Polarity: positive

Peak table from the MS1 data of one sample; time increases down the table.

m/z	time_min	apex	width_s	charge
569.463	16.86	1.4e2	5	-
379.297	16.86	1.4e2	13	-
657.538	16.86	1.3e2	12	-
480.420	16.86	1.3e2	7	-
545.463	16.86	1.3e2	7	-
611.519	16.86	1.2e2	5	-
558.462	16.86	1.2e2	5	-
627.513	16.86	1.2e2	5	-
746.567	16.86	8.8e1	15	-
408.350	16.86	6.7e1	9	-
709.583	16.86	6.6e1	7	-
495.356	16.86	5.0e1	4	-
434.351	16.86	4.7e1	9	-
655.541	16.87	1.3e2	8	-
698.577	16.87	1.1e2	5	-
450.386	16.87	9.5e1	10	-
514.419	16.87	8.2e1	3	-
516.424	16.87	8.1e1	6	-
745.575	16.87	7.1e1	6	-
663.466	16.87	6.5e1	6	-
349.287	16.87	4.7e1	18	-
789.615	16.87	4.7e1	3	-
456.437	16.87	3.9e1	3	-
182.188	16.87	3.5e1	3	-
365.280	16.87	3.2e1	3	-
591.507	16.88	1.5e2	5	-
586.475	16.88	1.5e2	8	-
536.488	16.88	1.4e2	9	-
626.542	16.88	1.4e2	6	-
520.459	16.88	1.2e2	13	-
685.558	16.88	1.1e2	12	-
696.600	16.88	7.9e1	4	-
474.375	16.88	7.8e1	2	-
681.558	16.88	7.6e1	4	-
217.101	16.88	7.4e1	10	-
747.567	16.88	7.3e1	7	-
723.600	16.88	6.8e1	16	1
354.283	16.88	6.1e1	9	-
322.288	16.88	3.9e1	11	-
769.609	16.88	3.7e1	5	-
352.298	16.88	3.5e1	9	-
628.519	16.89	1.4e2	6	-
506.442	16.89	1.2e2	8	-
453.395	16.89	1.1e2	6	-
539.500	16.89	1.1e2	7	-
667.544	16.89	1.0e2	8	-
566.466	16.89	9.5e1	5	-
421.337	16.89	7.1e1	4	-
369.308	16.89	6.7e1	15	-
716.532	16.89	5.3e1	5	-
355.288	16.89	5.3e1	9	-
414.273	16.89	3.9e1	8	-
103.957	16.89	3.0e1	5	-
527.427	16.90	1.5e2	16	-
496.439	16.90	1.4e2	7	-
467.413	16.90	1.4e2	15	-
508.452	16.90	1.4e2	8	-
594.577	16.90	1.3e2	3	-
629.522	16.90	1.2e2	4	-
488.390	16.90	7.7e1	4	-
448.370	16.90	7.2e1	5	-
446.330	16.90	6.7e1	8	-
727.589	16.90	6.3e1	7	-
706.520	16.90	5.2e1	4	-
389.273	16.90	5.2e1	3	-
591.512	16.90	1.5e2	3	-
606.573	16.90	1.4e2	15	-
642.541	16.90	1.3e2	20	-
643.530	16.90	1.0e2	4	-
510.471	16.91	1.1e2	3	-
273.164	16.91	9.0e1	6	-
617.502	16.92	1.5e2	3	-
670.567	16.92	1.3e2	6	-
532.456	16.92	1.2e2	16	-
648.623	16.92	8.2e1	5	-
512.503	16.92	7.3e1	12	-
460.365	16.92	7.0e1	9	-
870.700	16.92	4.6e1	4	-
832.626	16.92	4.3e1	10	-
757.594	16.92	3.9e1	3	-
922.710	16.92	3.7e1	8	-
797.657	16.92	3.3e1	4	-
588.504	16.93	1.4e2	3	-
441.364	16.93	1.4e2	5	-
490.407	16.93	9.4e1	9	-
500.403	16.93	7.9e1	7	-
652.660	16.93	5.9e1	4	-
569.581	16.93	3.7e1	6	-
523.478	16.94	1.5e2	5	-
496.430	16.94	1.3e2	5	-
585.479	16.94	1.2e2	6	-
698.585	16.94	1.0e2	4	-
443.323	16.94	9.8e1	4	-
790.590	16.94	6.0e1	9	-
853.236	16.94	4.8e1	4	-
413.366	16.94	4.4e1	4	-
382.316	16.94	4.3e1	8	-
864.260	16.94	4.1e1	3	-
416.299	16.94	3.8e1	4	-
598.510	16.95	1.4e2	3	-
486.384	16.95	7.2e1	13	-
604.547	16.95	1.5e2	6	-
850.242	16.95	1.1e2	5	1
381.310	16.95	9.1e1	10	-
660.620	16.95	9.0e1	3	-
421.346	16.95	7.2e1	7	-
429.312	16.95	7.1e1	2	-
760.566	16.95	5.7e1	4	-
551.173	16.95	4.5e1	4	-
494.442	16.96	1.2e2	3	-
553.448	16.96	1.1e2	5	-
464.393	16.96	9.7e1	7	-
436.363	16.96	8.4e1	3	-
371.287	16.96	8.2e1	5	-
407.326	16.96	8.1e1	22	-
688.640	16.96	8.1e1	8	-
448.356	16.96	6.6e1	5	-
519.131	16.96	5.2e1	3	-
383.325	16.96	5.0e1	6	-
499.398	16.97	1.3e2	4	-
643.537	16.97	1.2e2	4	-
558.455	16.97	1.2e2	6	-
516.426	16.97	8.6e1	5	-
727.602	16.97	7.8e1	15	-
790.570	16.97	5.0e1	6	-
522.465	16.98	1.4e2	5	-
441.351	16.98	1.3e2	5	-
657.528	16.98	1.2e2	7	-
273.160	16.98	1.0e2	5	-
550.173	16.98	9.4e1	5	-
616.562	16.98	8.7e1	4	-
144.982	16.98	8.5e1	7	-
497.377	16.98	6.6e1	4	-
719.542	16.98	5.3e1	3	-
533.354	16.98	5.2e1	3	-
444.328	16.98	5.2e1	5	-
557.089	16.98	4.2e1	5	-
437.372	16.99	1.4e2	25	-
628.525	16.99	1.4e2	2	-
396.323	16.99	1.3e2	5	-
789.461	16.99	1.2e2	3	-
778.537	16.99	1.1e2	3	1
525.487	16.99	1.1e2	3	-
380.316	16.99	8.0e1	7	-
709.581	16.99	7.2e1	5	-
554.537	17.00	1.1e2	4	-
747.550	17.00	6.1e1	5	-
698.437	17.00	5.0e1	3	-
389.284	17.00	4.5e1	7	-
489.325	17.01	6.8e1	8	-
354.277	17.01	6.3e1	5	-
532.457	17.01	1.2e2	4	-
611.176	17.01	1.1e2	10	-
497.455	17.01	9.8e1	4	-
703.206	17.02	1.2e2	4	-
464.401	17.02	1.0e2	3	-
429.307	17.02	8.4e1	4	-
377.300	17.02	6.6e1	5	-
354.285	17.02	5.6e1	4	-
833.231	17.02	4.5e1	5	-
447.348	17.03	1.4e2	3	-
629.514	17.03	1.3e2	5	-
641.516	17.03	1.2e2	4	-
704.205	17.03	1.0e2	3	-
450.381	17.03	1.0e2	7	-
744.574	17.03	9.7e1	7	-
725.603	17.03	7.6e1	9	-
486.383	17.03	7.2e1	2	-
710.601	17.03	7.1e1	5	-
409.340	17.03	5.9e1	7	-
402.288	17.03	5.9e1	7	-
349.284	17.03	5.2e1	12	-
598.501	17.04	1.3e2	5	-
583.486	17.04	1.3e2	5	-
653.536	17.04	1.3e2	6	-
697.582	17.04	1.0e2	4	-
746.554	17.04	9.3e1	9	-
753.609	17.04	6.1e1	7	-
250.173	17.04	5.2e1	3	-
382.321	17.04	4.3e1	5	-
495.444	17.05	1.5e2	14	-
520.454	17.05	1.4e2	9	-
678.655	17.05	1.2e2	5	-
466.402	17.05	1.2e2	26	-
504.423	17.05	1.2e2	8	-
714.593	17.05	1.0e2	10	-
713.596	17.05	9.2e1	10	-
674.631	17.05	8.9e1	11	-
422.357	17.05	8.4e1	8	-
413.276	17.05	7.7e1	5	-
472.367	17.05	5.8e1	10	-
639.533	17.06	1.5e2	6	-
455.401	17.06	1.5e2	5	-
447.356	17.06	1.5e2	6	-
677.667	17.06	1.4e2	4	-
712.589	17.06	1.1e2	5	-
448.364	17.06	8.1e1	8	-
406.321	17.06	7.6e1	9	-
716.553	17.06	7.5e1	5	-
322.305	17.06	7.2e1	3	-
